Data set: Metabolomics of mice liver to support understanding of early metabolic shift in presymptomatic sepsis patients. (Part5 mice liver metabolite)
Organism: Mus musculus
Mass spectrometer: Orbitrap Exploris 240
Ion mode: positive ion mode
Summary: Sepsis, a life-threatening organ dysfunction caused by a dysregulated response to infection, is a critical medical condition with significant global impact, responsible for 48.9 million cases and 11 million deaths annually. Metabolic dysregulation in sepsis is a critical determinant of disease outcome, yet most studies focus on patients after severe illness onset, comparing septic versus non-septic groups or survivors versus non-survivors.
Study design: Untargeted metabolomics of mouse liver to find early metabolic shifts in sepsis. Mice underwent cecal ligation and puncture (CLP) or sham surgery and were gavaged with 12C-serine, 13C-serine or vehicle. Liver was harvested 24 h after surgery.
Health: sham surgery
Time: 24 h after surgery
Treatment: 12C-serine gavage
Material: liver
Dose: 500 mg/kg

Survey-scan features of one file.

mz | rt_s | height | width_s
93.055 | 93 | 1.0e5 | 3
215.016 | 94 | 2.0e5 | 3
255.145 | 94 | 1.5e5 | 3
230.990 | 94 | 6.2e4 | 2
74.096 | 95 | 3.1e5 | 9
84.044 | 95 | 2.6e5 | 4
169.097 | 95 | 6.7e4 | 4
292.018 | 96 | 3.1e5 | 4
521.106 | 96 | 2.8e5 | 3
523.104 | 96 | 1.6e5 | 3
252.078 | 96 | 1.5e5 | 3
302.026 | 96 | 1.3e5 | 3
284.015 | 96 | 1.0e5 | 3
522.203 | 97 | 1.1e5 | 4
277.103 | 97 | 7.5e4 | 4
246.091 | 98 | 7.6e4 | 4
161.092 | 98 | 3.9e5 | 4
144.066 | 98 | 3.6e5 | 4
84.044 | 98 | 2.7e5 | 8
116.107 | 98 | 1.1e5 | 3
175.108 | 99 | 6.2e4 | 4
189.123 | 103 | 1.3e5 | 4
79.956 | 103 | 1.1e5 | 11
282.883 | 103 | 1.0e5 | 25
248.113 | 104 | 2.3e5 | 3
141.066 | 104 | 1.4e5 | 4
198.087 | 106 | 3.9e5 | 4
281.107 | 106 | 1.4e5 | 2
187.108 | 107 | 2.6e5 | 4
84.044 | 107 | 2.4e5 | 5
462.825 | 107 | 1.5e5 | 11
232.129 | 107 | 1.0e5 | 4
484.828 | 107 | 9.3e4 | 11
431.818 | 107 | 7.1e4 | 11
400.800 | 107 | 6.8e4 | 19
218.011 | 109 | 3.1e5 | 3
253.129 | 109 | 8.2e4 | 3
335.946 | 109 | 6.6e4 | 3
334.962 | 109 | 6.0e4 | 3
389.104 | 110 | 1.1e5 | 2
